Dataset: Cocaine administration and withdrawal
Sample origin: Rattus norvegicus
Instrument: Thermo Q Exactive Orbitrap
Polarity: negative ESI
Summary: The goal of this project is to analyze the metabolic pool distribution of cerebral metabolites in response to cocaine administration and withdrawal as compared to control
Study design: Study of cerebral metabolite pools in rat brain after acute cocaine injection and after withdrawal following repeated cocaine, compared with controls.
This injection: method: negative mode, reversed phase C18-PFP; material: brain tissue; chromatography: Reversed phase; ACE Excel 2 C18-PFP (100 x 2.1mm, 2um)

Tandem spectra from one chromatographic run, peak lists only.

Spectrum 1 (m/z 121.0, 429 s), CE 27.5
77.0 26
93.1 13
120.9 999

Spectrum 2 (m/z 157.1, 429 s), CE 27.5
85.1 10
101.1 8
111.0 8
113.0 103
125.0 13
129.0 7
138.9 40
157.0 999

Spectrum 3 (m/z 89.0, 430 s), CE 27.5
88.1 63
89.0 999

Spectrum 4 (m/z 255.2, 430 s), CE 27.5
86.9 37
112.7 28
167.2 32
180.9 34
193.1 147
195.2 32
199.4 84
211.2 79
212.5 50
225.3 28
232.0 253
233.0 94
234.0 176
235.8 82
236.9 897
237.9 323
241.4 99
242.3 339
244.9 93
245.9 144
246.5 249
251.5 64
253.5 91
255.2 999

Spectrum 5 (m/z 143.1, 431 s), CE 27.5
96.9 6
99.1 34
113.1 7
113.9 12
115.1 28
125.0 70
142.9 999

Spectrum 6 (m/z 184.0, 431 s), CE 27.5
69.0 61
89.0 495
92.0 56
93.1 58
101.0 131
108.8 100
112.9 52
123.2 84
124.9 67
139.0 585
139.8 65
141.0 45
153.3 44
155.2 63
165.0 999
165.9 106
184.1 83

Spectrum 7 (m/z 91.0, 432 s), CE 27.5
58.9 76
71.0 105
89.0 32
90.9 999

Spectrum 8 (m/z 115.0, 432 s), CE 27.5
59.0 7
71.0 19
97.1 9
114.9 999

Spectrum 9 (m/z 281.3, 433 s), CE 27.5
100.9 42
129.4 39
152.9 48
155.4 44
166.2 52
177.0 32
193.9 100
208.2 67
210.0 72
237.0 999
239.8 39
242.7 163
255.0 150
258.6 180
260.0 188
262.9 884
264.2 106
265.1 132
271.7 881
272.9 641
281.0 242

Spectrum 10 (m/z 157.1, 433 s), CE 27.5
95.1 6
111.0 13
111.9 12
112.9 79
139.1 70
157.1 999

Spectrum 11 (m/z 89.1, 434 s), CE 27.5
88.0 119
88.9 999

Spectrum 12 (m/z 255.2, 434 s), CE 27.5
112.8 57
164.9 52
167.0 59
179.2 89
192.2 57
209.9 87
211.0 243
212.2 50
224.9 101
227.3 33
232.0 72
232.6 132
234.0 155
236.0 411
236.9 999
237.9 30
239.0 145
240.0 144
245.7 474
246.6 266
255.4 719

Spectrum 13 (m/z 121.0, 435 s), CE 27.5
76.9 33
92.9 6
121.0 999

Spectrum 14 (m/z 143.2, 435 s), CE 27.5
99.0 27
114.1 24
125.0 95
143.0 999

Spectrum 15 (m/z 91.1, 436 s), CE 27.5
58.9 81
71.0 65
88.9 57
91.0 999

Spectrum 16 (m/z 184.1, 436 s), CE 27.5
56.9 129
68.8 77
89.1 687
92.0 42
96.9 246
97.9 48
101.0 310
109.1 69
110.1 75
112.1 35
121.2 108
124.9 253
127.9 68
131.9 56
139.0 999
140.2 70
141.3 130
147.1 47
154.0 31
155.0 115
163.0 63
165.0 995
165.9 146
167.0 203
179.4 114

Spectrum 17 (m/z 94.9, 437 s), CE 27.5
94.2 164
95.0 999

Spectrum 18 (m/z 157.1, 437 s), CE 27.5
71.0 13
110.8 6
112.3 18
113.0 64
114.0 19
129.1 6
139.0 34
157.0 999

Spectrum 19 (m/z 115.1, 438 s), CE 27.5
58.9 7
70.8 12
97.0 5
115.0 999

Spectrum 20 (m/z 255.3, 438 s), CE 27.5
196.3 40
211.1 97
219.3 43
220.9 35
232.4 102
237.0 999
238.1 204
243.1 43
245.0 74
246.2 131
247.0 39
255.2 467

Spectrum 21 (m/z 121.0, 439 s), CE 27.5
76.9 23
97.8 14
101.1 7
120.9 999

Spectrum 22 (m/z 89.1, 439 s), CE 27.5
88.1 101
89.0 999

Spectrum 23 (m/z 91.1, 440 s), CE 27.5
59.0 63
71.0 74
89.0 10
90.9 999

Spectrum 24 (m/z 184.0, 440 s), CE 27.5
57.0 41
68.6 45
83.1 74
89.0 504
91.9 34
96.9 51
101.0 145
109.2 70
112.9 71
120.8 50
123.0 55
125.0 94
139.1 600
140.1 161
141.1 152
146.0 47
146.8 52
155.1 255
165.0 999
166.1 181
167.0 178
175.0 44

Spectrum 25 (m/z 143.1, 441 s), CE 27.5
86.9 8
96.8 15
99.0 61
99.9 5
101.0 11
114.0 20
124.1 6
125.1 55
143.0 999

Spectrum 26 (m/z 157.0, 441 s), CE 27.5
73.1 5
95.1 15
96.9 11
97.9 5
101.0 17
111.1 10
112.9 103
114.3 11
115.0 6
125.9 6
127.1 13
128.0 14
129.0 13
138.9 74
141.2 8
157.1 999

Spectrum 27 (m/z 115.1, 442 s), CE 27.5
71.0 19
96.9 21
114.9 999

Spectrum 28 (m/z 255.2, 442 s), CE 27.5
112.1 33
113.0 41
137.1 38
157.2 158
166.1 76
169.3 76
193.2 73
210.9 462
214.0 61
215.1 61
224.4 32
232.7 80
233.4 103
234.1 43
236.0 244
236.9 999
238.2 299
245.2 521
246.2 874
255.2 993

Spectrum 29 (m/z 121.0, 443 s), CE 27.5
77.0 38
93.1 5
101.0 6
121.0 999

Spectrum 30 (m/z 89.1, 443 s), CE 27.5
88.0 92
89.0 999

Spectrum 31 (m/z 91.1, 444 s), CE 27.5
59.1 41
71.0 103
88.8 62
90.9 999

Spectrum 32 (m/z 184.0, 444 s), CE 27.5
69.0 146
83.1 70
89.1 294
92.8 41
97.1 46
101.0 36
108.8 65
110.9 63
116.5 43
121.0 56
125.1 119
139.0 790
140.2 42
141.0 46
153.2 166
155.1 149
157.2 56
165.0 999
165.8 44
167.1 73

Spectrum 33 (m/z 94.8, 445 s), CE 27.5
77.1 3
94.8 999

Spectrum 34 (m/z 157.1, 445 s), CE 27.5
97.1 11
101.0 12
111.0 14
112.0 6
113.0 95
113.9 34
115.0 7
127.9 7
129.2 8
138.9 52
141.9 11
157.0 999

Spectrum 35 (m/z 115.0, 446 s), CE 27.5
70.9 12
87.1 5
97.0 7
114.9 999

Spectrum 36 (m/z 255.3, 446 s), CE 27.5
180.8 31
187.1 62
193.2 109
211.0 94
214.1 41
219.1 34
227.3 30
228.8 55
232.1 43
233.1 66
233.9 31
236.0 61
236.9 999
238.1 111
241.9 63
245.2 168
246.1 325
255.3 649

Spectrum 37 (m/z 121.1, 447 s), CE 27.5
77.1 34
120.9 999

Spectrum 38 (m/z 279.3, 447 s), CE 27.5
106.1 172
163.2 31
179.0 36
191.1 79
235.2 196
250.2 74
256.1 243
257.0 281
257.7 110
259.0 47
260.0 544
261.1 999
262.0 126
269.8 759
270.6 323

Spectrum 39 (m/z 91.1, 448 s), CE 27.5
59.0 71
71.0 55
89.1 13
90.9 999

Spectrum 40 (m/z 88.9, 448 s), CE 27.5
88.0 98
88.9 999
